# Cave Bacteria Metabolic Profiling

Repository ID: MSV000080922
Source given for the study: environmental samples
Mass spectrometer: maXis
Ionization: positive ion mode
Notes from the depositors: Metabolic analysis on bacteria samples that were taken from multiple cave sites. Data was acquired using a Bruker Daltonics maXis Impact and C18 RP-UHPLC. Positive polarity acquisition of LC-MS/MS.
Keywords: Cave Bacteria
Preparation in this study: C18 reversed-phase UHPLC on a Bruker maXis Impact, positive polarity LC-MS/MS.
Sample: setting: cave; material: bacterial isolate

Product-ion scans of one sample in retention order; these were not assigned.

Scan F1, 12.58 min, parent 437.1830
* 116.985	7%
* 123.118	8%
* 126.979	7%
* 159.005	6%
* 172.955	7%
* 174.008	6%
* 179.007	8%
* 183.183	6%
* 185.009	7%
* 230.102	6%
* 254.989	6%
* 299.106	6%
* 303.110	6%
* 307.111	7%
* 323.115	7%
* 327.219	18%
* 333.168	6%
* 371.214	7%
* 393.214	9%
* 435.172	6%
* 435.306	8%
* 437.181	100%

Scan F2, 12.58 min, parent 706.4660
* 133.078	6%
* 186.123	12%
* 195.003	6%
* 206.136	6%
* 215.159	6%
* 351.222	7%
* 379.734	6%
* 389.241	6%
* 409.248	11%
* 437.200	7%
* 437.266	9%
* 438.287	6%
* 438.779	8%
* 447.291	7%
* 467.300	13%
* 496.314	9%
* 496.837	6%
* 505.328	15%
* 574.894	6%
* 686.788	10%
* 696.356	6%
* 706.467	100%

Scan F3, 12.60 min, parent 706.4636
* 157.104	5%
* 313.187	5%
* 313.711	5%
* 380.237	5%
* 409.258	8%
* 409.769	5%
* 429.278	4%
* 437.179	7%
* 438.789	5%
* 447.289	7%
* 466.294	8%
* 467.792	7%
* 467.831	4%
* 496.372	5%
* 496.744	5%
* 496.838	4%
* 505.316	4%
* 525.336	9%
* 554.362	9%
* 563.358	5%
* 622.393	7%
* 706.465	100%

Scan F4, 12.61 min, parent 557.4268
* 90.972	7%
* 111.112	8%
* 119.080	10%
* 148.935	10%
* 158.959	7%
* 229.153	7%
* 241.937	8%
* 261.060	9%
* 291.014	8%
* 312.161	9%
* 327.217	12%
* 332.264	7%
* 338.134	7%
* 367.184	7%
* 372.168	7%
* 393.316	9%
* 401.192	8%
* 423.270	10%
* 467.320	7%
* 472.931	8%
* 555.362	7%
* 557.424	100%

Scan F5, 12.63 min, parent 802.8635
* 175.129	16%
* 215.134	19%
* 298.954	17%
* 380.234	15%
* 409.254	17%
* 438.278	30%
* 448.284	20%
* 467.272	16%
* 467.805	16%
* 495.809	16%
* 496.309	27%
* 496.809	18%
* 525.337	20%
* 554.860	18%
* 583.378	17%
* 654.804	24%
* 760.484	15%
* 769.506	19%
* 796.363	16%
* 799.456	21%
* 800.460	15%
* 802.868	100%

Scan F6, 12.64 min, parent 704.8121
* 117.089	40%
* 194.996	50%
* 228.809	40%
* 233.169	60%
* 267.173	40%
* 273.186	41%
* 327.217	49%
* 351.241	40%
* 373.220	50%
* 380.231	95%
* 389.238	58%
* 409.755	42%
* 437.181	42%
* 439.291	44%
* 447.277	82%
* 467.798	53%
* 525.330	90%
* 554.353	100%
* 563.365	63%
* 640.927	44%
* 669.628	46%
* 679.448	65%

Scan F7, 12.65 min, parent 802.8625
* 322.707	13%
* 337.922	12%
* 342.221	11%
* 350.709	13%
* 408.259	18%
* 438.275	18%
* 438.776	13%
* 447.289	13%
* 466.285	11%
* 467.292	27%
* 467.328	11%
* 467.807	14%
* 496.333	12%
* 497.322	11%
* 525.333	11%
* 616.329	11%
* 669.412	11%
* 795.515	14%
* 799.188	13%
* 799.447	26%
* 800.451	14%
* 802.861	100%

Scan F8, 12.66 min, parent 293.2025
* 90.973	8%
* 115.961	100%
* 115.987	8%
* 116.967	12%
* 117.958	62%
* 118.952	8%
* 122.079	9%
* 123.038	7%
* 123.078	9%
* 133.970	22%
* 160.983	7%
* 161.129	7%
* 164.148	8%
* 179.105	8%
* 179.142	8%
* 197.950	8%
* 211.940	12%
* 219.174	9%
* 229.950	11%
* 231.947	11%
* 247.140	7%
* 261.119	8%

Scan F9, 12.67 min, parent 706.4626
* 115.071	4%
* 133.084	3%
* 167.116	3%
* 197.109	4%
* 273.177	3%
* 319.124	3%
* 331.195	3%
* 371.224	3%
* 380.740	3%
* 389.240	3%
* 409.757	3%
* 410.255	3%
* 438.274	4%
* 438.777	3%
* 467.297	6%
* 505.327	4%
* 545.355	3%
* 554.362	4%
* 555.344	2%
* 621.399	3%
* 692.006	3%
* 706.462	100%

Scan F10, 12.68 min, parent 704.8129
* 117.087	31%
* 215.138	24%
* 322.700	24%
* 333.093	25%
* 342.205	31%
* 351.221	38%
* 371.741	34%
* 373.221	27%
* 380.748	45%
* 409.267	38%
* 429.266	26%
* 438.276	42%
* 438.772	29%
* 447.276	100%
* 467.294	35%
* 467.803	35%
* 467.916	24%
* 525.843	32%
* 553.345	43%
* 621.408	35%
* 632.929	24%
* 679.438	53%

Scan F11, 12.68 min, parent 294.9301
* 115.961	100%
* 116.965	15%
* 117.956	67%
* 118.960	19%
* 119.952	15%
* 120.961	10%
* 121.951	8%
* 126.965	8%
* 133.972	8%
* 135.966	8%
* 145.062	9%
* 157.065	8%
* 173.101	8%
* 196.083	8%
* 211.941	13%
* 216.124	9%
* 225.123	10%
* 229.954	14%
* 231.949	16%
* 247.954	9%
* 255.134	8%
* 287.026	9%

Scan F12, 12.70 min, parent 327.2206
* 90.974	6%
* 115.960	10%
* 126.964	8%
* 185.872	6%
* 192.867	8%
* 194.861	8%
* 210.877	7%
* 212.872	8%
* 216.883	8%
* 217.881	7%
* 220.860	6%
* 228.888	7%
* 230.859	10%
* 230.880	9%
* 233.893	12%
* 235.890	13%
* 240.868	7%
* 243.879	10%
* 261.892	10%
* 325.164	7%
* 325.209	11%
* 327.221	100%

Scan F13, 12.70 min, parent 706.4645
* 117.087	5%
* 175.128	4%
* 273.166	5%
* 351.210	7%
* 371.232	4%
* 380.233	5%
* 389.241	6%
* 409.253	7%
* 429.273	3%
* 437.279	4%
* 439.277	3%
* 447.280	6%
* 467.293	6%
* 495.312	5%
* 496.829	4%
* 524.828	4%
* 525.836	5%
* 554.360	4%
* 563.359	4%
* 583.382	4%
* 621.395	9%
* 706.465	100%

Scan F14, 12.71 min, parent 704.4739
* 117.085	37%
* 157.096	37%
* 175.130	38%
* 186.123	90%
* 233.172	28%
* 322.190	31%
* 351.213	28%
* 380.234	35%
* 389.241	70%
* 409.254	43%
* 429.780	34%
* 438.271	60%
* 447.280	61%
* 448.286	30%
* 467.295	100%
* 496.313	49%
* 496.812	36%
* 505.320	57%
* 525.335	58%
* 554.358	28%
* 554.859	36%
* 603.903	28%

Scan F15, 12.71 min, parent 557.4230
* 197.958	7%
* 213.139	8%
* 243.088	8%
* 257.084	6%
* 273.030	6%
* 294.949	8%
* 337.717	7%
* 343.219	9%
* 347.129	6%
* 362.309	7%
* 367.092	7%
* 370.275	7%
* 374.190	7%
* 386.154	7%
* 409.777	7%
* 418.193	9%
* 420.317	7%
* 471.142	6%
* 486.399	6%
* 537.336	6%
* 555.357	7%
* 557.421	100%

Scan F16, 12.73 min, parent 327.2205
* 113.984	6%
* 115.965	11%
* 173.096	6%
* 202.860	7%
* 210.879	15%
* 212.874	6%
* 215.884	22%
* 217.883	16%
* 219.863	6%
* 220.868	24%
* 222.858	7%
* 232.851	6%
* 233.893	8%
* 235.894	8%
* 236.890	7%
* 238.869	8%
* 240.863	7%
* 243.878	12%
* 245.871	13%
* 261.887	9%
* 325.202	21%
* 327.220	100%

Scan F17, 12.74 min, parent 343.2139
* 109.099	20%
* 115.959	16%
* 135.075	14%
* 157.018	18%
* 159.109	14%
* 161.089	14%
* 170.027	15%
* 173.133	15%
* 174.984	17%
* 194.101	12%
* 214.171	16%
* 217.084	15%
* 219.047	17%
* 225.156	14%
* 229.116	19%
* 253.090	16%
* 259.147	14%
* 285.146	12%
* 298.253	14%
* 300.258	18%
* 301.126	14%
* 343.217	100%

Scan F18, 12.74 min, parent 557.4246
* 103.998	8%
* 214.043	8%
* 224.128	9%
* 233.076	15%
* 265.136	9%
* 285.086	8%
* 315.180	12%
* 325.210	10%
* 341.221	8%
* 345.313	8%
* 351.192	8%
* 355.167	8%
* 388.062	8%
* 389.210	8%
* 397.216	8%
* 449.193	8%
* 471.339	8%
* 517.303	8%
* 527.101	9%
* 554.224	8%
* 555.240	9%
* 557.421	100%

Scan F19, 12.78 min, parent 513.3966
* 90.978	6%
* 97.074	5%
* 124.892	6%
* 225.087	5%
* 245.156	5%
* 256.255	8%
* 257.266	11%
* 277.045	5%
* 283.249	8%
* 322.153	4%
* 328.220	5%
* 343.212	5%
* 346.159	5%
* 347.184	4%
* 351.225	4%
* 379.140	5%
* 379.263	4%
* 399.275	5%
* 401.203	5%
* 425.160	5%
* 472.338	5%
* 513.396	100%

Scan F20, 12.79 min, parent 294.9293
* 90.968	8%
* 97.951	7%
* 100.958	9%
* 110.103	8%
* 115.961	100%
* 117.957	65%
* 119.047	8%
* 119.954	29%
* 133.970	34%
* 135.967	21%
* 139.054	8%
* 145.105	8%
* 148.957	7%
* 211.938	20%
* 212.948	7%
* 213.938	8%
* 214.942	8%
* 231.942	12%
* 232.122	8%
* 247.959	10%
* 253.242	7%
* 255.283	7%

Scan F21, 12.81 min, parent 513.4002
* 102.086	6%
* 105.068	8%
* 215.917	6%
* 233.072	9%
* 237.119	6%
* 256.254	23%
* 259.048	6%
* 283.259	16%
* 284.305	5%
* 318.780	10%
* 328.229	6%
* 342.188	5%
* 343.212	7%
* 349.225	6%
* 373.219	5%
* 377.276	5%
* 399.109	8%
* 408.366	5%
* 444.211	6%
* 450.796	6%
* 453.776	5%
* 513.399	100%

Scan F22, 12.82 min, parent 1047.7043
* 99.078	23%
* 331.717	8%
* 427.895	8%
* 447.283	9%
* 458.314	10%
* 476.322	9%
* 505.352	9%
* 506.345	11%
* 561.352	8%
* 563.362	15%
* 622.383	9%
* 677.428	14%
* 707.148	8%
* 738.487	10%
* 756.122	8%
* 777.494	9%
* 852.034	9%
* 854.594	10%
* 872.598	9%
* 1028.685	12%
* 1042.964	8%
* 1047.699	100%

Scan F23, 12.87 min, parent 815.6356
* 90.978	9%
* 119.951	10%
* 181.041	8%
* 293.153	8%
* 343.188	8%
* 351.140	9%
* 363.945	10%
* 374.227	8%
* 400.244	8%
* 437.188	9%
* 440.110	9%
* 444.219	9%
* 511.209	8%
* 611.388	9%
* 615.479	8%
* 686.089	9%
* 706.466	9%
* 707.142	8%
* 766.508	8%
* 813.419	8%
* 813.721	10%
* 815.632	100%

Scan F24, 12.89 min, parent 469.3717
* 118.968	6%
* 136.005	7%
* 146.911	6%
* 149.131	8%
* 164.000	6%
* 174.020	6%
* 203.009	5%
* 211.069	6%
* 215.032	9%
* 223.066	6%
* 241.043	6%
* 252.868	6%
* 260.120	6%
* 279.029	6%
* 302.206	6%
* 308.011	6%
* 310.041	6%
* 327.216	9%
* 428.173	6%
* 466.513	13%
* 467.523	13%
* 469.372	100%

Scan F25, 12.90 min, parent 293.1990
* 115.960	100%
* 116.965	7%
* 117.957	87%
* 119.950	14%
* 133.972	15%
* 135.968	6%
* 139.981	7%
* 156.987	7%
* 157.077	6%
* 172.080	6%
* 196.969	8%
* 203.100	8%
* 211.941	12%
* 213.937	9%
* 217.189	6%
* 223.105	6%
* 228.935	9%
* 229.951	26%
* 231.942	10%
* 247.957	9%
* 275.145	8%
* 280.104	6%

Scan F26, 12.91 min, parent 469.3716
* 99.081	5%
* 134.067	5%
* 160.992	4%
* 183.017	7%
* 184.999	5%
* 199.025	4%
* 223.141	6%
* 227.048	4%
* 229.051	4%
* 256.055	4%
* 281.115	5%
* 331.050	4%
* 344.205	5%
* 381.162	4%
* 386.052	4%
* 415.036	5%
* 421.271	4%
* 425.313	4%
* 455.754	5%
* 466.517	9%
* 467.515	12%
* 469.372	100%

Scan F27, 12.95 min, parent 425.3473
* 98.974	15%
* 131.990	6%
* 142.021	6%
* 142.994	9%
* 152.990	8%
* 168.003	6%
* 170.988	8%
* 173.005	15%
* 174.010	10%
* 174.981	10%
* 176.980	9%
* 185.004	14%
* 186.979	8%
* 189.003	8%
* 199.023	10%
* 201.994	7%
* 237.158	7%
* 282.116	6%
* 288.156	7%
* 315.180	7%
* 341.190	7%
* 425.347	100%

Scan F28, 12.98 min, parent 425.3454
* 90.972	5%
* 126.966	5%
* 130.996	9%
* 141.015	5%
* 163.987	5%
* 170.995	6%
* 171.044	5%
* 173.003	7%
* 174.982	14%
* 181.043	6%
* 184.975	6%
* 186.996	5%
* 188.999	8%
* 195.066	8%
* 197.059	6%
* 243.059	6%
* 283.108	7%
* 338.171	6%
* 339.172	6%
* 358.188	5%
* 361.200	5%
* 425.345	100%

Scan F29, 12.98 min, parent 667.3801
* 124.932	11%
* 162.089	10%
* 217.033	12%
* 255.041	11%
* 259.117	11%
* 283.255	13%
* 284.253	10%
* 285.102	11%
* 311.281	18%
* 344.208	11%
* 370.193	10%
* 374.220	10%
* 434.195	11%
* 437.070	11%
* 461.983	11%
* 471.145	10%
* 485.356	11%
* 500.060	11%
* 524.068	11%
* 571.453	11%
* 665.402	13%
* 667.382	100%

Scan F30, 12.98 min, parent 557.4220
* 105.026	12%
* 204.084	16%
* 211.936	12%
* 217.077	18%
* 233.073	10%
* 255.046	11%
* 261.747	10%
* 262.101	12%
* 285.132	10%
* 287.146	12%
* 296.928	11%
* 309.149	12%
* 327.232	12%
* 347.146	13%
* 351.243	11%
* 361.215	11%
* 371.196	10%
* 373.220	24%
* 480.171	12%
* 510.295	11%
* 513.790	14%
* 557.420	100%

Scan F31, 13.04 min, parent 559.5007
* 112.048	8%
* 126.969	6%
* 158.960	6%
* 191.091	6%
* 200.970	7%
* 221.072	7%
* 233.069	11%
* 245.084	7%
* 251.981	6%
* 253.153	6%
* 266.779	6%
* 277.156	6%
* 289.039	7%
* 301.125	6%
* 310.969	7%
* 325.195	6%
* 373.218	8%
* 424.282	6%
* 557.189	6%
* 557.311	7%
* 557.420	72%
* 559.500	100%

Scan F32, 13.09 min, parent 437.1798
* 87.979	9%
* 105.069	9%
* 126.966	10%
* 132.980	9%
* 137.061	9%
* 157.009	10%
* 159.081	10%
* 162.983	9%
* 171.001	13%
* 183.044	9%
* 203.023	9%
* 207.022	9%
* 216.132	10%
* 228.126	10%
* 233.070	10%
* 233.152	9%
* 267.107	9%
* 311.123	9%
* 377.147	9%
* 434.268	10%
* 435.312	9%
* 437.178	100%

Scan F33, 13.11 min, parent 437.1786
* 115.961	11%
* 159.073	11%
* 180.039	14%
* 181.008	13%
* 186.101	13%
* 199.998	11%
* 209.078	12%
* 231.045	11%
* 247.007	10%
* 301.208	10%
* 303.111	18%
* 311.141	11%
* 313.155	19%
* 325.198	10%
* 327.214	10%
* 367.357	10%
* 373.220	13%
* 420.185	11%
* 434.352	11%
* 435.219	10%
* 435.308	19%
* 437.178	100%

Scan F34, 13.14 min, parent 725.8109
* 157.094	11%
* 186.117	14%
* 244.166	11%
* 272.038	11%
* 282.159	11%
* 331.190	15%
* 373.227	15%
* 382.334	11%
* 391.145	10%
* 437.257	16%
* 438.266	11%
* 445.264	16%
* 467.794	16%
* 496.314	15%
* 583.382	11%
* 631.323	11%
* 659.964	11%
* 685.411	59%
* 686.416	31%
* 687.427	16%
* 706.796	12%
* 725.807	100%

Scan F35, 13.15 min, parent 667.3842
* 97.099	8%
* 249.149	9%
* 263.193	9%
* 312.289	7%
* 314.231	9%
* 327.217	8%
* 339.046	7%
* 344.245	8%
* 361.298	7%
* 365.116	8%
* 381.154	7%
* 390.944	8%
* 391.935	9%
* 395.161	8%
* 395.248	8%
* 599.623	7%
* 613.279	9%
* 648.596	7%
* 664.337	7%
* 664.398	8%
* 665.386	7%
* 667.385	100%

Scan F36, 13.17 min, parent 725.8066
* 117.087	10%
* 117.960	10%
* 206.133	10%
* 244.157	9%
* 327.215	20%
* 350.211	10%
* 351.239	9%
* 409.255	14%
* 467.293	16%
* 487.831	9%
* 496.311	14%
* 554.343	9%
* 563.359	15%
* 612.914	9%
* 613.411	10%
* 679.431	9%
* 685.413	54%
* 686.417	14%
* 687.422	14%
* 706.118	12%
* 722.170	9%
* 725.805	100%

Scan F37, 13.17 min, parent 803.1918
* 181.048	10%
* 186.121	10%
* 233.179	9%
* 271.054	9%
* 322.193	10%
* 351.716	9%
* 371.229	11%
* 380.239	18%
* 391.396	13%
* 438.271	10%
* 467.301	9%
* 496.325	11%
* 505.315	12%
* 555.345	10%
* 664.428	10%
* 728.954	11%
* 737.484	12%
* 754.488	9%
* 754.816	11%
* 799.473	13%
* 800.469	21%
* 803.194	100%

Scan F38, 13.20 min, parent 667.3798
* 321.163	14%
* 325.201	17%
* 327.222	13%
* 335.119	16%
* 337.229	12%
* 345.204	13%
* 365.127	17%
* 367.139	14%
* 367.203	16%
* 379.149	14%
* 424.171	13%
* 429.151	12%
* 431.171	13%
* 462.216	13%
* 531.231	13%
* 597.428	14%
* 603.282	16%
* 663.572	18%
* 665.196	14%
* 665.388	15%
* 665.606	13%
* 667.380	100%

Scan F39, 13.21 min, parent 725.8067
* 157.100	6%
* 175.129	6%
* 186.120	6%
* 313.185	7%
* 380.230	5%
* 389.246	5%
* 409.253	6%
* 438.273	7%
* 466.286	5%
* 467.293	6%
* 496.310	8%
* 496.813	5%
* 497.325	5%
* 545.353	5%
* 554.848	8%
* 621.404	6%
* 677.310	5%
* 679.442	6%
* 685.410	16%
* 686.415	10%
* 687.421	5%
* 725.807	100%

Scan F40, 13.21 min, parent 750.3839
* 265.109	3%
* 343.216	4%
* 693.334	3%
* 709.357	100%
* 710.361	44%
* 711.356	50%
* 712.359	21%
* 713.353	6%
* 725.792	3%
* 750.387	4%

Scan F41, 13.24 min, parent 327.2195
* 115.962	11%
* 116.969	5%
* 117.954	10%
* 126.967	6%
* 192.866	19%
* 210.884	6%
* 215.881	20%
* 220.863	13%
* 221.868	10%
* 222.855	6%
* 228.885	5%
* 230.856	7%
* 230.882	7%
* 233.894	15%
* 238.873	5%
* 240.869	8%
* 243.877	17%
* 245.877	13%
* 253.153	6%
* 261.891	6%
* 325.203	15%
* 327.220	100%

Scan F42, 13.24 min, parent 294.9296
* 115.962	98%
* 116.965	13%
* 117.956	100%
* 118.958	8%
* 119.953	25%
* 121.946	6%
* 127.974	6%
* 128.962	6%
* 135.969	9%
* 136.088	7%
* 139.117	6%
* 162.084	6%
* 185.959	12%
* 187.954	6%
* 210.919	7%
* 211.937	18%
* 229.946	10%
* 237.078	6%
* 249.956	6%
* 255.082	6%
* 278.054	6%
* 293.268	7%

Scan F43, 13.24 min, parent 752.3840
* 85.100	10%
* 135.093	9%
* 165.081	8%
* 247.211	9%
* 291.234	8%
* 345.194	8%
* 437.179	8%
* 459.282	8%
* 589.435	9%
* 665.424	8%
* 706.458	9%
* 709.358	97%
* 709.774	8%
* 710.363	63%
* 710.492	8%
* 711.357	100%
* 712.363	53%
* 725.472	9%
* 726.122	9%
* 726.479	8%
* 750.367	9%
* 750.494	10%

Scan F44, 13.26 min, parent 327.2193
* 126.968	8%
* 133.097	7%
* 184.980	8%
* 192.869	11%
* 194.863	8%
* 210.879	9%
* 215.886	14%
* 217.880	18%
* 219.872	7%
* 220.861	15%
* 222.852	7%
* 228.888	14%
* 230.859	7%
* 230.886	17%
* 233.889	11%
* 235.889	7%
* 238.872	16%
* 243.878	10%
* 248.895	8%
* 325.202	17%
* 325.253	8%
* 327.218	100%

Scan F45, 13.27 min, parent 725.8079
* 175.127	4%
* 302.195	4%
* 352.211	5%
* 409.261	6%
* 467.288	8%
* 496.334	5%
* 496.814	6%
* 497.310	3%
* 497.348	4%
* 505.318	5%
* 525.336	5%
* 554.351	4%
* 583.377	4%
* 612.405	4%
* 623.393	5%
* 679.434	8%
* 685.413	16%
* 686.414	11%
* 706.468	4%
* 713.029	4%
* 720.810	3%
* 725.807	100%

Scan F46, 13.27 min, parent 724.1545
* 117.089	35%
* 157.104	41%
* 166.125	36%
* 215.137	38%
* 233.166	28%
* 234.181	28%
* 330.200	26%
* 380.734	32%
* 409.752	37%
* 467.292	34%
* 496.818	47%
* 505.325	73%
* 525.841	33%
* 545.372	27%
* 554.352	43%
* 554.856	38%
* 583.372	39%
* 621.393	43%
* 679.434	40%
* 685.413	100%
* 720.821	27%
* 721.439	28%

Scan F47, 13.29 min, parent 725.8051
* 117.088	5%
* 186.113	4%
* 228.807	3%
* 343.207	4%
* 351.207	4%
* 373.215	3%
* 389.237	5%
* 409.248	9%
* 438.271	11%
* 438.775	5%
* 447.277	4%
* 467.293	6%
* 468.797	3%
* 496.327	4%
* 524.340	3%
* 525.333	6%
* 583.381	3%
* 621.394	4%
* 685.414	10%
* 686.417	7%
* 706.122	4%
* 725.803	100%

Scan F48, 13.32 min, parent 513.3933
* 144.982	5%
* 197.021	6%
* 214.999	7%
* 225.103	5%
* 228.104	6%
* 235.158	5%
* 255.049	5%
* 256.261	8%
* 257.257	5%
* 277.092	5%
* 283.249	8%
* 287.154	5%
* 293.171	6%
* 318.799	7%
* 329.140	6%
* 340.345	5%
* 343.209	8%
* 346.304	6%
* 377.145	5%
* 426.782	7%
* 511.244	5%
* 513.395	100%

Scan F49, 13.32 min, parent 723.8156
* 117.089	45%
* 186.122	35%
* 327.218	43%
* 331.204	37%
* 342.705	36%
* 351.221	26%
* 389.228	42%
* 438.275	87%
* 438.775	27%
* 447.280	33%
* 467.292	43%
* 467.799	33%
* 468.283	35%
* 495.794	30%
* 496.811	36%
* 505.312	27%
* 525.327	35%
* 563.350	50%
* 612.405	25%
* 679.427	43%
* 685.408	100%
* 686.410	44%

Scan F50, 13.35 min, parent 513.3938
* 97.098	7%
* 138.052	5%
* 176.065	5%
* 211.088	5%
* 239.126	5%
* 256.256	6%
* 259.049	5%
* 283.248	5%
* 289.071	5%
* 307.797	5%
* 308.921	6%
* 319.800	5%
* 335.013	5%
* 336.838	5%
* 343.207	8%
* 355.265	6%
* 363.798	6%
* 382.784	5%
* 399.788	6%
* 470.285	5%
* 471.134	5%
* 513.395	100%

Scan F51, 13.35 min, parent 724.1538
* 175.124	100%
* 186.120	60%
* 331.200	39%
* 342.209	38%
* 374.218	34%
* 380.230	51%
* 380.732	44%
* 409.250	55%
* 409.750	98%
* 438.274	52%
* 447.280	54%
* 467.299	89%
* 496.311	84%
* 496.816	59%
* 505.311	51%
* 525.331	60%
* 525.830	69%
* 554.349	75%
* 583.883	52%
* 621.401	48%
* 679.432	45%
* 685.414	98%

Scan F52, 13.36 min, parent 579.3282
* 76.887	10%
* 89.057	9%
* 120.087	10%
* 162.106	10%
* 181.940	10%
* 228.128	8%
* 233.066	12%
* 253.003	10%
* 277.168	8%
* 315.129	9%
* 315.178	11%
* 327.216	11%
* 329.101	9%
* 341.182	8%
* 343.203	12%
* 373.211	8%
* 438.091	8%
* 530.433	8%
* 534.015	11%
* 555.335	8%
* 577.368	9%
* 579.328	100%

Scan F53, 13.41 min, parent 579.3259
* 132.098	13%
* 137.128	11%
* 162.095	11%
* 169.049	11%
* 171.016	11%
* 184.879	10%
* 233.075	10%
* 247.084	11%
* 253.141	10%
* 270.063	10%
* 277.062	12%
* 327.217	21%
* 343.214	10%
* 365.123	16%
* 373.218	20%
* 453.187	11%
* 455.241	11%
* 494.220	10%
* 531.307	10%
* 536.243	10%
* 577.281	14%
* 579.330	100%

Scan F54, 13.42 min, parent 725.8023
* 117.091	3%
* 186.118	3%
* 244.157	3%
* 313.192	3%
* 380.237	3%
* 389.232	8%
* 409.247	3%
* 438.278	3%
* 438.774	4%
* 467.289	6%
* 467.790	4%
* 496.308	3%
* 496.822	4%
* 505.313	4%
* 525.327	3%
* 525.832	3%
* 554.851	3%
* 563.349	3%
* 583.871	3%
* 621.397	3%
* 685.408	5%
* 725.802	100%

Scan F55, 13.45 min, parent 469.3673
* 116.981	5%
* 124.935	5%
* 128.937	5%
* 140.061	5%
* 174.980	5%
* 183.002	5%
* 183.032	4%
* 191.026	4%
* 205.007	4%
* 210.986	5%
* 265.139	5%
* 285.173	5%
* 293.068	6%
* 327.216	5%
* 337.159	4%
* 341.166	6%
* 342.174	5%
* 351.427	4%
* 427.335	4%
* 466.515	15%
* 467.526	15%
* 469.367	100%

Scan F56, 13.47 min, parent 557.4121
* 89.059	14%
* 150.085	9%
* 154.965	9%
* 174.008	11%
* 191.848	9%
* 231.058	9%
* 263.149	8%
* 274.059	8%
* 298.991	9%
* 327.216	10%
* 332.067	9%
* 332.180	9%
* 337.165	12%
* 345.065	11%
* 373.214	9%
* 405.102	10%
* 442.046	10%
* 511.248	9%
* 513.263	9%
* 555.318	9%
* 555.398	9%
* 557.415	100%

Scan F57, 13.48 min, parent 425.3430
* 87.089	9%
* 95.083	8%
* 116.967	7%
* 128.976	7%
* 140.998	15%
* 142.975	9%
* 145.015	7%
* 167.039	7%
* 170.984	6%
* 176.986	7%
* 184.983	7%
* 185.001	6%
* 189.004	18%
* 193.006	6%
* 195.068	12%
* 199.020	15%
* 215.030	10%
* 228.055	7%
* 241.109	6%
* 289.130	8%
* 349.321	7%
* 425.344	100%

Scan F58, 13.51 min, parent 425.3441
* 116.978	17%
* 130.994	10%
* 142.994	9%
* 145.009	10%
* 147.005	9%
* 156.974	14%
* 157.010	7%
* 158.966	7%
* 160.985	7%
* 167.028	9%
* 174.982	16%
* 181.049	10%
* 185.005	9%
* 187.010	10%
* 193.012	7%
* 199.023	7%
* 205.004	11%
* 209.077	9%
* 279.097	7%
* 315.181	11%
* 377.207	7%
* 425.346	100%

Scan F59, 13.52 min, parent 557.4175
* 116.138	9%
* 133.085	12%
* 136.106	8%
* 207.087	9%
* 228.984	11%
* 233.042	9%
* 305.245	9%
* 315.188	9%
* 325.196	10%
* 343.211	8%
* 349.162	8%
* 353.188	10%
* 355.246	8%
* 373.065	9%
* 373.218	10%
* 418.205	14%
* 424.128	8%
* 436.398	9%
* 525.140	10%
* 554.355	10%
* 555.436	8%
* 557.417	100%

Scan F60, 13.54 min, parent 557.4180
* 101.067	9%
* 119.952	9%
* 121.058	8%
* 170.959	6%
* 174.006	7%
* 225.112	8%
* 270.020	6%
* 275.146	6%
* 277.055	9%
* 281.126	6%
* 327.208	13%
* 329.075	7%
* 343.204	6%
* 347.244	7%
* 370.198	6%
* 421.072	7%
* 421.243	6%
* 438.760	7%
* 441.345	7%
* 492.220	7%
* 513.345	7%
* 557.417	100%

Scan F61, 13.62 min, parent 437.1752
* 61.932	13%
* 120.966	11%
* 158.958	11%
* 158.997	10%
* 174.984	12%
* 184.978	11%
* 186.884	10%
* 219.015	10%
* 222.977	11%
* 256.043	9%
* 299.132	11%
* 301.124	9%
* 304.120	11%
* 305.203	10%
* 325.127	10%
* 327.210	16%
* 334.153	10%
* 376.207	10%
* 393.208	14%
* 395.074	10%
* 435.305	14%
* 437.175	100%

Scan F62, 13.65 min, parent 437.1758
* 60.918	6%
* 132.109	7%
* 168.032	6%
* 170.987	6%
* 184.875	6%
* 185.002	6%
* 187.019	6%
* 187.977	8%
* 195.066	7%
* 212.020	6%
* 213.081	6%
* 255.037	6%
* 257.074	7%
* 267.100	7%
* 289.079	7%
* 325.207	7%
* 327.211	8%
* 327.263	8%
* 393.187	6%
* 396.015	8%
* 434.339	6%
* 437.174	100%

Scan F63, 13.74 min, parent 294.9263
* 83.088	9%
* 84.041	6%
* 115.960	84%
* 117.955	100%
* 118.955	11%
* 119.950	25%
* 128.962	6%
* 133.969	17%
* 135.965	18%
* 147.969	6%
* 151.978	8%
* 167.983	6%
* 171.977	6%
* 193.119	6%
* 211.938	17%
* 213.938	7%
* 229.948	17%
* 231.941	8%
* 237.116	7%
* 250.145	6%
* 252.970	6%
* 275.093	8%
